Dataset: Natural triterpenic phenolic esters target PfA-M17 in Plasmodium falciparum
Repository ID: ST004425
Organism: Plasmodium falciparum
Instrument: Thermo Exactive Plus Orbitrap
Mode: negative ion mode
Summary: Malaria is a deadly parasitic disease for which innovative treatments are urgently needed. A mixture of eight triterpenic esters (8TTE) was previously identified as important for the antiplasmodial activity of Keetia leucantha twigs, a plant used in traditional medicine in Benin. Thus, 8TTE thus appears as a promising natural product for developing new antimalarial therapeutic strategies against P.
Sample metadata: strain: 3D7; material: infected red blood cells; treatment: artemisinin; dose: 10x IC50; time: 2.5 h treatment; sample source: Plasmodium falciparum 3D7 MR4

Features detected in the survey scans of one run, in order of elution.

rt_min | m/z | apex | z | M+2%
2.81 | 349.101 | 1.1e6 | 1 | -
2.81 | 174.956 | 9.3e5 | - | -
2.81 | 337.062 | 9.1e5 | 1 | -
2.83 | 87.045 | 4.9e6 | - | -
2.83 | 102.056 | 2.0e6 | - | -
2.84 | 146.093 | 5.1e5 | - | -
2.85 | 145.997 | 7.4e5 | - | -
2.85 | 146.057 | 5.1e5 | - | -
2.86 | 146.027 | 5.0e5 | - | -
2.87 | 141.017 | 1.8e6 | - | -
2.87 | 331.054 | 7.4e5 | 1 | -
2.87 | 484.115 | 5.2e5 | - | -
2.90 | 134.047 | 5.5e5 | - | -
2.91 | 316.083 | 1.2e6 | - | -
2.91 | 243.098 | 1.0e6 | 1 | -
2.92 | 145.996 | 7.3e5 | - | -
2.93 | 102.056 | 2.5e6 | - | -
2.93 | 146.094 | 1.1e6 | - | -
2.93 | 146.032 | 8.3e5 | - | -
2.93 | 146.057 | 6.5e5 | - | -
2.94 | 116.928 | 3.0e6 | - | -
2.95 | 244.022 | 1.2e6 | 1 | -
2.96 | 245.970 | 1.3e6 | - | -
2.96 | 145.996 | 1.3e6 | 1 | -
2.96 | 148.049 | 4.4e6 | - | -
2.96 | 146.023 | 7.0e5 | 1 | -
2.96 | 146.026 | 6.2e5 | 1 | -
2.96 | 183.970 | 5.5e5 | - | -
2.99 | 135.031 | 4.1e6 | - | -
2.99 | 102.056 | 3.4e6 | - | -
3.01 | 230.085 | 6.5e5 | 1 | -
3.01 | 119.035 | 6.4e5 | - | -
3.03 | 147.042 | 1.2e6 | - | -
3.04 | 102.056 | 3.3e6 | 1 | -
3.05 | 145.794 | 7.4e5 | 1 | -
3.09 | 87.045 | 5.0e6 | - | -
3.09 | 146.058 | 9.1e5 | - | -
3.09 | 146.094 | 8.4e5 | - | -
3.11 | 141.017 | 1.3e6 | - | -
3.13 | 130.087 | 1.1e6 | - | -
3.14 | 87.045 | 4.9e6 | - | -
3.14 | 116.928 | 2.1e6 | - | -
3.15 | 119.035 | 5.7e5 | - | -
3.15 | 96.969 | 5.0e5 | - | -
3.17 | 168.027 | 7.9e5 | - | -
3.17 | 160.935 | 5.1e5 | - | -
3.19 | 102.056 | 1.2e6 | - | -
3.20 | 130.087 | 1.1e6 | - | -
3.21 | 116.928 | 2.1e6 | - | -
3.23 | 147.049 | 5.1e6 | - | -
3.23 | 135.031 | 1.3e6 | - | -
3.24 | 87.045 | 4.5e6 | - | -
3.25 | 228.048 | 2.5e6 | - | -
3.25 | 168.027 | 1.1e6 | 1 | -
3.25 | 160.935 | 6.4e5 | - | -
3.26 | 141.017 | 3.8e6 | - | -
3.28 | 168.027 | 9.8e5 | 1 | -
3.32 | 250.030 | 5.4e5 | - | -
3.33 | 373.208 | 2.5e6 | 1 | 2
3.33 | 116.928 | 2.0e6 | - | -
3.34 | 87.045 | 4.7e6 | 1 | -
3.37 | 87.045 | 5.0e6 | - | -
3.39 | 130.087 | 9.4e5 | - | -
3.39 | 156.990 | 6.0e5 | 1 | 9
3.41 | 132.030 | 1.4e6 | - | -
3.42 | 87.045 | 5.1e6 | - | -
3.42 | 223.019 | 7.0e5 | - | -
3.42 | 155.001 | 6.9e5 | 1 | 4
3.43 | 217.002 | 1.6e6 | 1 | 2
3.46 | 96.969 | 8.5e5 | - | -
3.46 | 201.025 | 5.0e5 | 1 | 2
3.47 | 141.016 | 5.1e6 | - | -
3.48 | 116.928 | 1.8e6 | - | -
3.50 | 137.040 | 1.2e6 | - | -
3.50 | 88.040 | 8.2e5 | - | -
3.55 | 133.033 | 2.6e6 | - | -
3.55 | 88.040 | 1.6e6 | - | -
3.56 | 146.045 | 4.7e6 | 1 | -
3.58 | 250.092 | 6.7e5 | 1 | -
3.59 | 87.045 | 4.4e6 | 1 | -
3.59 | 137.040 | 3.9e6 | - | -
3.59 | 214.033 | 2.0e6 | - | -
3.59 | 174.956 | 7.6e5 | - | -
3.60 | 116.928 | 1.7e6 | - | -
3.61 | 87.045 | 4.5e6 | 1 | -
3.61 | 88.040 | 2.4e6 | - | -
3.62 | 115.003 | 1.7e6 | - | -
3.64 | 141.016 | 2.6e6 | - | -
3.64 | 114.019 | 6.0e5 | - | -
3.64 | 133.033 | 5.1e6 | 1 | -
3.65 | 160.935 | 5.1e5 | - | -
3.66 | 87.045 | 4.0e6 | 1 | -
3.67 | 88.040 | 2.7e6 | - | -
3.68 | 88.040 | 3.1e6 | - | -
3.69 | 115.003 | 1.8e6 | - | -
3.69 | 265.067 | 9.3e5 | - | -
3.69 | 114.019 | 6.2e5 | - | -
3.71 | 146.045 | 2.0e6 | - | -
3.71 | 119.035 | 5.2e5 | - | -
3.72 | 88.040 | 3.1e6 | - | -
3.73 | 382.172 | 1.6e6 | 1 | 2
3.73 | 116.928 | 1.5e6 | - | -
3.73 | 174.956 | 7.5e5 | - | -
3.75 | 132.028 | 3.9e6 | - | -
3.75 | 96.969 | 5.4e5 | - | -
3.76 | 214.033 | 1.5e6 | - | -
3.76 | 132.019 | 5.2e5 | - | -
3.77 | 292.059 | 8.9e5 | 1 | -
3.77 | 231.955 | 5.9e5 | 1 | -
3.78 | 88.040 | 4.0e6 | - | -
3.79 | 265.067 | 1.7e6 | 1 | -
3.79 | 230.006 | 5.6e5 | - | -
3.79 | 96.969 | 4.9e5 | - | -
3.81 | 87.045 | 4.2e6 | 1 | -
3.82 | 88.040 | 4.2e6 | 1 | 1
3.82 | 115.003 | 2.5e6 | 1 | 2
3.82 | 114.019 | 9.6e5 | 1 | -
3.82 | 292.059 | 8.5e5 | - | -
3.83 | 230.006 | 5.7e5 | - | -
3.85 | 115.003 | 2.5e6 | - | -
3.85 | 134.034 | 1.0e6 | 1 | -
3.85 | 119.035 | 5.5e5 | - | -
3.86 | 116.928 | 1.4e6 | - | -
3.86 | 114.019 | 8.8e5 | - | -
3.88 | 137.040 | 4.2e6 | - | -
3.89 | 87.045 | 3.9e6 | 1 | -
3.89 | 141.016 | 2.1e6 | - | -
3.89 | 214.032 | 1.7e6 | - | -
3.89 | 132.032 | 1.5e6 | - | -
3.89 | 132.033 | 5.6e5 | - | -
3.90 | 137.040 | 4.4e6 | - | -
3.91 | 189.051 | 5.6e5 | - | -
3.92 | 88.040 | 2.5e6 | - | -
3.93 | 146.045 | 1.2e6 | - | -
3.94 | 214.033 | 2.0e6 | - | -
3.94 | 132.027 | 8.4e5 | - | -
3.99 | 141.016 | 3.2e6 | - | -
4.00 | 87.045 | 4.0e6 | - | -
4.00 | 189.051 | 9.0e5 | 1 | -
4.01 | 171.041 | 1.1e6 | 1 | -
4.01 | 96.969 | 7.1e5 | - | -
4.02 | 87.045 | 4.7e6 | - | -
4.02 | 116.928 | 1.5e6 | - | -
4.02 | 160.935 | 5.3e5 | - | -
4.03 | 146.045 | 1.3e6 | - | -
4.03 | 174.956 | 7.4e5 | - | -
4.09 | 146.045 | 1.2e6 | - | -
4.11 | 155.001 | 7.4e5 | - | -
4.12 | 87.045 | 4.8e6 | - | -
4.12 | 96.969 | 8.3e5 | - | -
4.15 | 87.045 | 5.0e6 | - | -
4.15 | 116.928 | 1.4e6 | - | -
4.18 | 87.045 | 4.9e6 | - | -
4.21 | 87.045 | 4.9e6 | - | -
4.21 | 246.072 | 2.1e6 | 1 | -
4.21 | 341.146 | 1.3e6 | 1 | -
4.21 | 228.062 | 6.6e5 | 1 | -
4.22 | 141.016 | 5.0e6 | - | -
4.23 | 87.045 | 4.9e6 | - | -
4.25 | 141.016 | 4.8e6 | - | -
4.26 | 87.045 | 4.9e6 | - | -
4.29 | 87.045 | 4.8e6 | - | -
4.29 | 219.077 | 7.1e5 | 1 | -
4.30 | 116.928 | 1.4e6 | - | -
4.31 | 431.177 | 5.0e5 | 1 | 2
4.32 | 87.045 | 4.9e6 | - | -
4.37 | 96.969 | 8.3e5 | - | -
4.40 | 360.115 | 8.0e5 | - | -
4.43 | 87.045 | 5.1e6 | - | -
4.43 | 141.017 | 4.9e6 | - | -
4.43 | 223.019 | 6.2e5 | - | -
4.44 | 116.928 | 1.4e6 | - | -
4.46 | 141.016 | 5.1e6 | - | -
4.48 | 116.928 | 1.4e6 | - | -
4.51 | 87.045 | 5.1e6 | - | -
4.51 | 116.928 | 1.4e6 | - | -
4.53 | 96.969 | 8.8e5 | - | -
4.54 | 141.016 | 4.9e6 | - | -
4.55 | 87.045 | 5.2e6 | - | -
4.57 | 116.928 | 1.4e6 | - | -
4.61 | 547.120 | 2.6e6 | 1 | 4
4.61 | 119.035 | 5.9e5 | - | -
4.62 | 141.017 | 4.8e6 | - | -
4.63 | 116.928 | 1.4e6 | - | -
4.64 | 487.099 | 5.0e5 | 1 | -
4.69 | 116.928 | 1.4e6 | - | -
4.69 | 233.077 | 1.1e6 | 1 | -
4.73 | 116.928 | 1.3e6 | - | -
4.74 | 141.016 | 5.2e6 | - | -
4.80 | 155.001 | 7.5e5 | - | -
4.81 | 141.016 | 5.2e6 | - | -
4.81 | 116.928 | 1.4e6 | - | -
4.82 | 96.969 | 1.0e6 | - | -
4.88 | 87.045 | 5.1e6 | - | -
4.89 | 141.017 | 4.8e6 | - | -
4.90 | 116.928 | 1.3e6 | - | -
4.90 | 96.969 | 8.7e5 | - | -
4.92 | 96.969 | 9.1e5 | - | -
4.93 | 290.099 | 1.1e6 | 1 | -
4.98 | 119.035 | 6.3e5 | - | -
5.02 | 116.928 | 1.5e6 | - | -
5.04 | 467.033 | 2.5e6 | 1 | 2
5.08 | 174.956 | 6.1e5 | - | -
5.10 | 333.058 | 1.7e6 | 1 | -
5.12 | 141.016 | 4.1e6 | - | -
5.13 | 272.088 | 2.4e6 | 1 | 1
5.19 | 135.029 | 6.7e5 | - | -
5.22 | 425.080 | 2.1e6 | 1 | 9
5.23 | 384.097 | 5.7e5 | 1 | 5
5.24 | 135.029 | 4.6e6 | - | -
5.24 | 391.108 | 2.1e6 | 1 | 3
5.25 | 277.053 | 1.5e6 | - | -
5.26 | 165.040 | 5.6e5 | - | -
5.27 | 141.016 | 3.5e6 | - | -
5.28 | 475.124 | 1.1e6 | 1 | 5
5.30 | 258.037 | 2.3e6 | - | -
5.30 | 105.019 | 6.7e5 | 1 | -
5.33 | 274.104 | 9.1e5 | 1 | -
5.37 | 176.056 | 1.5e6 | 1 | 1
5.38 | 141.016 | 5.0e6 | - | -
5.38 | 336.086 | 5.4e5 | 1 | 4
5.41 | 247.093 | 4.7e6 | 1 | 1
5.42 | 116.928 | 1.3e6 | - | -
5.53 | 272.053 | 7.6e5 | 1 | 2
5.61 | 267.071 | 3.0e6 | 1 | -
5.70 | 116.928 | 1.2e6 | - | -
5.71 | 155.001 | 7.8e5 | - | -
5.71 | 232.975 | 6.6e5 | - | -
5.72 | 217.002 | 2.8e6 | 1 | 2
5.72 | 223.019 | 8.6e5 | 1 | 2
5.72 | 201.025 | 7.7e5 | 1 | 3
5.72 | 249.977 | 7.6e5 | 1 | 5
5.72 | 418.831 | 7.0e5 | - | -
5.72 | 174.956 | 6.6e5 | - | -
5.84 | 116.928 | 1.2e6 | - | -
5.84 | 140.976 | 6.0e5 | - | -
5.91 | 178.972 | 3.8e6 | - | -
5.91 | 174.946 | 1.3e6 | - | -
5.92 | 196.950 | 5.6e5 | - | -
5.94 | 216.928 | 2.7e6 | - | -
5.95 | 314.904 | 2.0e6 | - | -
5.96 | 160.935 | 6.2e5 | - | -
5.99 | 196.894 | 1.2e6 | - | -
5.99 | 194.941 | 7.6e5 | - | -
6.01 | 412.881 | 2.2e6 | - | -
6.01 | 510.857 | 1.1e6 | - | -
6.01 | 194.949 | 1.0e6 | - | -
6.01 | 194.941 | 9.3e5 | - | -
6.01 | 608.834 | 5.8e5 | - | -
6.04 | 194.941 | 1.3e6 | - | -
6.04 | 119.035 | 7.0e5 | - | -
6.05 | 141.017 | 1.1e6 | - | -
6.06 | 87.045 | 4.9e6 | - | -
6.06 | 156.990 | 1.2e6 | - | -
6.07 | 195.050 | 1.2e6 | - | -
6.08 | 141.016 | 1.1e6 | - | -
6.09 | 245.042 | 7.6e5 | - | -
6.10 | 216.928 | 1.3e6 | - | -
6.12 | 294.926 | 1.6e6 | - | -
6.12 | 156.990 | 1.4e6 | - | -
6.12 | 140.976 | 1.6e6 | - | -
6.13 | 116.928 | 2.1e6 | - | -
6.13 | 178.939 | 6.1e5 | - | -
6.17 | 245.042 | 1.1e6 | 1 | -
6.21 | 292.914 | 6.0e5 | - | -
6.23 | 98.973 | 2.9e6 | - | -
6.24 | 119.034 | 9.7e5 | - | -
6.25 | 174.956 | 6.5e5 | - | -
6.26 | 140.976 | 2.4e6 | - | -
6.26 | 194.941 | 1.2e6 | - | -
6.30 | 194.941 | 1.6e6 | - | -
6.30 | 158.925 | 1.3e6 | - | -
6.31 | 294.926 | 2.5e6 | - | -
6.31 | 116.928 | 2.1e6 | - | -
6.31 | 119.034 | 9.2e5 | - | -
6.31 | 176.932 | 5.7e5 | - | -
6.32 | 140.976 | 2.6e6 | - | -
6.32 | 194.941 | 1.7e6 | - | -
6.32 | 262.048 | 2.8e6 | 1 | -
6.32 | 174.946 | 8.7e5 | - | -
6.32 | 292.914 | 8.4e5 | - | -
6.32 | 176.931 | 5.4e5 | - | -
6.35 | 194.942 | 1.4e6 | - | -
6.38 | 156.990 | 3.2e6 | - | -
6.40 | 96.943 | 1.8e6 | - | -
6.40 | 96.956 | 5.9e5 | - | -
6.41 | 196.950 | 3.7e6 | - | -
6.41 | 140.976 | 2.9e6 | - | -
6.41 | 96.996 | 1.6e6 | - | -
6.42 | 116.928 | 2.3e6 | - | -
6.45 | 119.034 | 1.0e6 | 1 | 20
6.46 | 98.973 | 4.7e6 | - | -
6.46 | 158.925 | 1.7e6 | - | -
6.46 | 178.939 | 1.2e6 | - | -
6.48 | 156.990 | 3.3e6 | - | -
6.49 | 96.943 | 1.8e6 | - | -
6.49 | 96.955 | 6.8e5 | - | -
6.50 | 140.976 | 3.2e6 | - | -
6.50 | 116.928 | 2.0e6 | - | -
6.50 | 96.979 | 9.9e5 | - | -
6.50 | 139.980 | 7.9e5 | - | -
6.52 | 122.966 | 9.1e5 | - | -
6.54 | 294.926 | 3.8e6 | - | -
6.55 | 196.950 | 4.9e6 | - | -
6.55 | 98.973 | 4.6e6 | - | -
6.55 | 156.990 | 3.4e6 | - | -
6.56 | 178.939 | 1.1e6 | - | -
6.56 | 194.964 | 5.9e5 | - | -
6.57 | 194.927 | 9.2e5 | - | -
6.59 | 156.990 | 3.4e6 | 1 | -
6.59 | 176.932 | 1.2e6 | - | -
6.59 | 174.946 | 6.9e5 | - | -
6.60 | 194.949 | 3.6e6 | - | -
6.61 | 98.973 | 4.4e6 | - | -
6.61 | 156.990 | 3.6e6 | 1 | -
6.62 | 196.950 | 5.0e6 | - | -
6.62 | 294.926 | 3.7e6 | - | -
6.62 | 96.960 | 1.0e6 | - | -
6.62 | 96.976 | 1.0e6 | - | -
6.62 | 122.966 | 9.4e5 | - | -
6.63 | 140.976 | 3.6e6 | - | -
6.63 | 96.943 | 2.0e6 | - | -
6.63 | 96.979 | 9.4e5 | - | -
6.64 | 176.931 | 7.4e5 | - | -
6.65 | 194.941 | 3.2e6 | - | -
6.65 | 96.996 | 2.0e6 | - | -
6.65 | 116.928 | 2.0e6 | - | -
6.65 | 96.975 | 1.5e6 | - | -
6.65 | 96.966 | 1.3e6 | - | -
6.65 | 132.946 | 6.5e5 | - | -
6.66 | 96.943 | 1.7e6 | - | -
6.66 | 96.976 | 1.3e6 | - | -
6.66 | 178.939 | 1.1e6 | - | -
6.67 | 196.950 | 4.9e6 | - | -
6.67 | 292.933 | 7.8e5 | - | -
6.69 | 116.928 | 1.9e6 | - | -
6.72 | 98.973 | 4.6e6 | - | -
6.72 | 156.990 | 3.6e6 | - | -
6.73 | 140.976 | 3.5e6 | - | -
6.73 | 139.980 | 7.7e5 | - | -
6.74 | 119.034 | 1.1e6 | - | -
6.76 | 194.950 | 3.2e6 | - | -
6.76 | 194.964 | 5.8e5 | - | -
6.77 | 158.925 | 9.3e5 | - | -
6.77 | 194.929 | 5.7e5 | - | -
6.80 | 294.926 | 4.0e6 | - | -
6.80 | 194.965 | 8.2e5 | - | -
6.80 | 194.925 | 7.2e5 | - | -
6.81 | 119.034 | 1.0e6 | 1 | -
6.81 | 345.069 | 5.9e5 | - | -
6.83 | 178.939 | 1.2e6 | - | -
6.84 | 194.942 | 4.7e6 | - | -
6.84 | 156.990 | 3.6e6 | - | -
6.84 | 96.979 | 1.5e6 | - | -
6.84 | 96.959 | 1.4e6 | - | -
6.84 | 96.982 | 9.5e5 | - | -
6.84 | 96.955 | 8.2e5 | - | -
6.84 | 96.834 | 7.6e5 | - | -
6.84 | 194.973 | 6.0e5 | - | -
6.87 | 140.976 | 3.3e6 | - | -
6.87 | 116.928 | 1.6e6 | - | -
6.87 | 684.829 | 1.4e6 | - | -
6.87 | 176.056 | 6.2e5 | - | -
6.87 | 132.946 | 6.2e5 | - | -
6.89 | 586.852 | 4.6e6 | - | -
6.89 | 294.926 | 4.3e6 | - | -
6.89 | 392.903 | 1.4e6 | - | -
6.89 | 139.980 | 8.8e5 | - | -
6.90 | 292.931 | 2.0e6 | - | -
6.90 | 176.939 | 1.1e6 | - | -
6.91 | 158.925 | 1.1e6 | - | -
6.91 | 195.950 | 1.1e6 | - | -
6.93 | 140.976 | 3.6e6 | - | -
6.96 | 96.960 | 8.5e5 | - | -
6.98 | 292.915 | 2.1e6 | - | -
6.99 | 96.943 | 1.5e6 | - | -
6.99 | 194.966 | 8.5e5 | - | -
7.00 | 96.976 | 1.7e6 | - | -
7.00 | 96.962 | 1.3e6 | - | -
7.00 | 96.981 | 7.2e5 | - | -
7.00 | 96.956 | 6.7e5 | - | -
7.00 | 194.927 | 6.4e5 | - | -
7.00 | 96.983 | 5.3e5 | - | -
7.01 | 96.976 | 1.9e6 | - | -
7.01 | 96.996 | 1.6e6 | - | -
7.01 | 119.034 | 1.2e6 | - | -
7.01 | 220.942 | 1.0e6 | - | -
7.01 | 206.085 | 7.6e5 | - | -
7.01 | 96.833 | 7.5e5 | - | -
7.01 | 176.056 | 5.6e5 | - | -
7.03 | 194.950 | 4.3e6 | - | -
7.03 | 176.939 | 1.1e6 | - | -
7.03 | 195.019 | 6.0e5 | - | -
7.03 | 481.090 | 5.4e5 | 1 | -
7.04 | 194.953 | 5.9e5 | - | -
7.05 | 292.929 | 1.5e6 | - | -
7.05 | 194.951 | 1.2e6 | - | -
7.05 | 96.996 | 1.1e6 | - | -
7.05 | 96.979 | 9.7e5 | - | -
7.05 | 292.934 | 5.6e5 | - | -
